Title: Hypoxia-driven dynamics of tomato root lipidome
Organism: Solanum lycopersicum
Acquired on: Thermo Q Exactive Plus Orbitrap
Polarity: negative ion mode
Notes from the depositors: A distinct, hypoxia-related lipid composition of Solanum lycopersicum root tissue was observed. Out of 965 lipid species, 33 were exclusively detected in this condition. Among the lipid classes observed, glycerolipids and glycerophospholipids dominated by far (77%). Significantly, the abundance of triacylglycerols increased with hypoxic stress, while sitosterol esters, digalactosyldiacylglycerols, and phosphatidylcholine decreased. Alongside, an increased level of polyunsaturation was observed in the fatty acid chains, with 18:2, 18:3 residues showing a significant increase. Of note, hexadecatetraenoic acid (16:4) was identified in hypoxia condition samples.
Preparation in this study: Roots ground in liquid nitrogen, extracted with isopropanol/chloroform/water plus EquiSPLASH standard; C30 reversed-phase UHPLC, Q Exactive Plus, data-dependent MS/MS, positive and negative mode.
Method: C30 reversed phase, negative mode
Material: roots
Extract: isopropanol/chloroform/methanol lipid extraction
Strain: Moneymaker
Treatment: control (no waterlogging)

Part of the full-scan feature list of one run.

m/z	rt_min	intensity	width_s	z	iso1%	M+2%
144.9161	8.17	9.9e4	59	-	-	-
214.9088	8.17	5.6e4	133	-	-	-
115.9152	8.19	1.4e5	37	-	-	-
627.4477	8.19	1.4e5	6	1	32	-
112.9800	8.19	1.2e5	11	-	-	-
112.9454	8.19	1.1e5	25	-	-	-
158.9678	8.19	1.1e5	25	-	-	-
106.9171	8.19	8.9e4	469	-	-	-
161.8930	8.19	7.7e4	86	-	-	-
605.4062	8.22	2.4e5	19	1	44	12
115.8789	8.22	1.3e5	24	-	-	-
158.8921	8.25	5.5e4	24	-	-	-
655.4430	8.27	4.3e5	10	1	38	9
144.9284	8.27	8.4e4	16	-	-	-
118.9351	8.30	1.6e5	339	-	-	-
527.3955	8.33	8.8e4	17	-	-	-
858.5502	8.33	7.6e4	29	1	54	-
144.9792	8.33	7.3e4	53	-	-	-
730.1793	8.35	1.2e5	9	-	-	-
206.8827	8.35	1.1e5	71	-	-	-
580.3622	8.38	3.0e5	11	1	33	-
115.9150	8.38	1.1e5	10	-	-	-
112.9978	8.38	5.5e4	44	-	-	-
114.9327	8.40	5.0e5	102	-	-	-
522.3566	8.40	4.5e5	16	1	29	6
100.9245	8.40	4.4e5	11	-	-	-
160.9900	8.40	9.0e4	137	-	-	-
116.9238	8.40	8.1e4	21	-	-	-
116.9313	8.40	6.6e4	41	-	-	-
112.9800	8.43	1.0e5	10	-	-	-
832.5343	8.46	6.1e4	8	1	41	-
734.4766	8.46	5.8e4	14	-	-	-
625.4322	8.48	5.3e4	14	-	-	-
513.3797	8.51	1.3e5	16	1	29	-
840.5395	8.51	1.0e5	24	1	51	-
842.5552	8.54	1.6e5	22	1	45	-
744.4824	8.54	6.6e4	14	1	46	-
115.9606	8.59	9.9e4	16	-	-	-
116.9237	8.59	8.3e4	21	-	-	-
100.9245	8.62	3.9e5	8	-	-	-
641.4638	8.62	2.3e5	10	1	35	-
729.1788	8.62	1.9e5	10	-	-	-
731.1772	8.62	1.2e5	8	1	42	-
327.2906	8.62	9.1e4	10	-	-	-
797.1654	8.62	6.4e4	6	-	-	-
165.0399	8.62	5.2e4	13	-	-	-
115.9152	8.64	1.2e5	35	-	-	-
112.9461	8.64	1.2e5	18	-	-	-
112.9804	8.64	1.2e5	22	-	-	-
115.9160	8.64	1.1e5	10	-	-	-
754.5030	8.64	8.1e4	22	-	-	-
176.9124	8.67	1.1e5	10	-	-	-
128.9273	8.67	9.9e4	122	-	-	-
112.9880	8.72	1.2e5	27	-	-	-
228.9055	8.72	6.0e4	43	-	-	-
564.3673	8.75	6.5e4	16	-	-	-
115.9249	8.75	5.5e4	49	-	-	-
158.8920	8.78	5.8e4	18	-	-	-
100.9245	8.80	4.0e5	43	-	-	-
112.9445	8.80	1.4e5	18	-	-	-
399.3481	8.80	1.2e5	14	-	-	-
695.4740	8.80	6.3e4	8	1	53	-
112.9881	8.83	1.5e5	56	-	-	-
158.9677	8.83	1.1e5	48	-	-	-
112.9802	8.86	1.5e5	40	-	-	-
336.8557	8.86	1.4e5	80	-	-	-
115.8783	8.86	1.0e5	30	-	-	-
242.9056	8.86	6.0e4	29	-	-	-
429.1898	8.88	1.7e5	13	-	-	-
248.9604	8.88	1.4e5	11	-	-	-
115.9150	8.88	1.0e5	19	-	-	-
542.1645	8.88	1.0e5	11	1	43	-
752.4872	8.88	8.0e4	24	1	48	-
274.8959	8.88	7.9e4	129	-	-	-
116.9314	8.88	6.7e4	38	-	-	-
639.4480	8.88	6.2e4	19	1	57	-
226.9781	8.91	3.7e5	57	-	-	-
112.9977	8.91	7.9e4	16	-	-	-
102.9321	8.91	5.3e4	171	-	-	-
113.0230	8.94	2.1e5	32	-	-	-
158.9679	8.94	1.3e5	26	-	-	-
260.8990	8.94	1.1e5	199	-	-	-
335.8562	8.94	6.7e4	63	-	-	-
280.8983	8.94	6.6e4	11	-	-	-
158.9833	8.94	5.0e4	103	-	-	-
383.1897	8.96	5.1e5	13	1	22	-
118.9255	8.96	2.8e5	89	-	-	-
593.4061	8.96	2.4e5	8	1	35	-
283.2644	8.96	1.4e5	13	-	-	-
159.0396	8.96	1.1e5	10	-	-	-
338.8578	8.96	8.1e4	29	-	-	-
329.2700	8.96	7.8e4	13	-	-	-
116.9680	8.96	6.6e4	51	-	-	-
160.9174	8.99	2.2e5	188	-	-	-
643.1788	8.99	1.9e5	19	1	55	19
158.9813	8.99	1.3e5	114	-	-	-
160.8916	8.99	1.1e5	122	-	-	-
597.1889	8.99	6.2e4	24	1	57	-
953.5472	8.99	6.1e4	8	-	-	-
655.4796	8.99	5.7e4	11	-	-	-
527.3954	9.07	4.3e5	16	1	26	-
117.9177	9.07	4.2e5	11	-	-	-
158.9085	9.07	8.7e4	28	-	-	-
193.9307	9.10	6.4e4	30	-	-	-
146.9223	9.12	3.5e5	142	-	-	-
683.4741	9.12	1.4e5	20	1	56	14
407.1687	9.12	8.0e4	30	-	-	-
619.4218	9.15	5.0e5	17	1	34	9
127.0388	9.15	8.8e4	32	-	-	-
624.4249	9.17	3.4e5	16	1	33	12
113.0229	9.17	2.1e5	16	-	-	-
158.9682	9.17	1.1e5	21	-	-	-
399.3480	9.17	9.9e4	11	1	23	-
112.9461	9.20	1.2e5	13	-	-	-
837.4829	9.25	2.7e5	6	1	52	18
112.9803	9.25	1.4e5	24	-	-	-
334.8547	9.25	1.1e5	34	-	-	-
338.8577	9.25	8.4e4	31	-	-	-
157.9000	9.25	8.0e4	146	-	-	-
144.9165	9.25	6.2e4	16	-	-	-
303.8986	9.28	4.2e5	30	1	22	-
199.8504	9.28	4.0e5	30	-	-	-
117.9178	9.28	4.0e5	16	-	-	-
333.8560	9.28	1.0e5	36	-	-	-
330.8571	9.28	8.1e4	37	-	-	-
112.9975	9.28	7.0e4	19	-	-	-
853.4875	9.31	4.6e5	6	1	38	7
417.8760	9.31	9.3e4	28	-	-	-
653.4636	9.31	7.2e4	14	1	50	-
127.0388	9.33	1.1e5	161	-	-	-
200.8510	9.33	1.0e5	30	-	-	-
834.5504	9.33	6.7e4	11	1	65	-
594.3781	9.36	2.3e5	11	1	34	-
198.8637	9.36	1.1e5	31	-	-	-
193.9307	9.36	7.0e4	44	-	-	-
818.5553	9.39	1.1e5	13	1	51	-
633.4375	9.39	8.2e4	16	1	44	-
116.9235	9.39	6.1e4	28	-	-	-
332.8552	9.39	5.8e4	34	-	-	-
842.5555	9.41	8.3e4	23	-	-	-
144.9787	9.44	5.2e4	27	-	-	-
115.9152	9.46	1.1e5	40	-	-	-
158.9898	9.46	5.2e4	119	-	-	-
418.8766	9.46	5.2e4	21	-	-	-
112.9804	9.49	1.7e5	39	-	-	-
112.9451	9.49	1.5e5	21	-	-	-
608.3938	9.49	1.3e5	17	1	31	-
669.4588	9.49	1.2e5	16	-	-	-
158.9679	9.49	9.4e4	30	-	-	-
144.9163	9.49	6.6e4	19	-	-	-
157.0860	9.49	6.4e4	160	-	-	-
144.8656	9.49	6.0e4	71	-	-	-
588.4307	9.49	5.7e4	9	-	-	-
257.9086	9.52	1.1e5	30	-	-	-
816.5408	9.52	9.3e4	9	1	56	-
332.8267	9.52	7.8e4	27	-	-	-
697.4900	9.54	1.7e5	9	1	39	-
331.8287	9.54	5.2e4	28	-	-	-
117.9177	9.57	4.1e5	8	-	-	-
112.9452	9.60	1.5e5	21	-	-	-
112.9881	9.60	1.4e5	45	-	-	-
115.8792	9.60	1.0e5	41	-	-	-
335.8561	9.60	8.4e4	25	-	-	-
607.4221	9.62	2.2e5	11	1	41	-
116.9238	9.62	8.9e4	28	-	-	-
158.9107	9.62	6.9e4	7	-	-	-
517.3898	9.67	6.9e4	14	-	-	-
144.9792	9.67	6.0e4	20	-	-	-
158.8920	9.67	5.5e4	22	-	-	-
117.9177	9.70	4.7e5	17	-	-	-
113.0233	9.70	2.0e5	11	-	-	-
112.9881	9.70	1.5e5	96	-	-	-
115.9600	9.70	1.0e5	22	-	-	-
765.4720	9.70	9.7e4	19	1	61	-
159.0394	9.70	9.2e4	17	-	-	-
730.5033	9.70	7.8e4	9	1	54	-
116.9316	9.70	6.4e4	33	-	-	-
116.9683	9.70	5.7e4	22	-	-	-
121.0282	9.72	2.6e5	341	-	-	-
138.0185	9.75	2.1e5	140	-	-	-
112.9977	9.75	7.3e4	22	-	-	-
260.9163	9.75	5.1e4	47	-	-	-
239.0594	9.78	1.6e5	19	-	-	-
165.0398	9.78	1.2e5	11	-	-	-
871.1846	9.78	1.1e5	9	-	-	-
762.4717	9.78	9.5e4	17	-	-	-
873.1843	9.78	6.7e4	11	1	57	-
223.0280	9.78	6.1e4	17	-	-	-
797.5168	9.78	5.5e4	17	-	-	-
655.4791	9.80	6.1e4	9	-	-	-
158.9091	9.83	8.7e4	42	-	-	-
728.4874	9.83	8.0e4	15	1	61	-
619.4218	9.85	3.5e5	16	1	40	8
683.4743	9.85	1.9e5	14	1	45	-
112.9896	9.88	5.5e4	14	-	-	-
796.5139	9.90	1.2e5	17	-	-	-
159.0408	9.93	7.2e4	25	-	-	-
144.9282	9.93	5.9e4	11	-	-	-
158.9678	9.95	1.0e5	48	-	-	-
872.1858	9.95	8.7e4	20	-	-	-
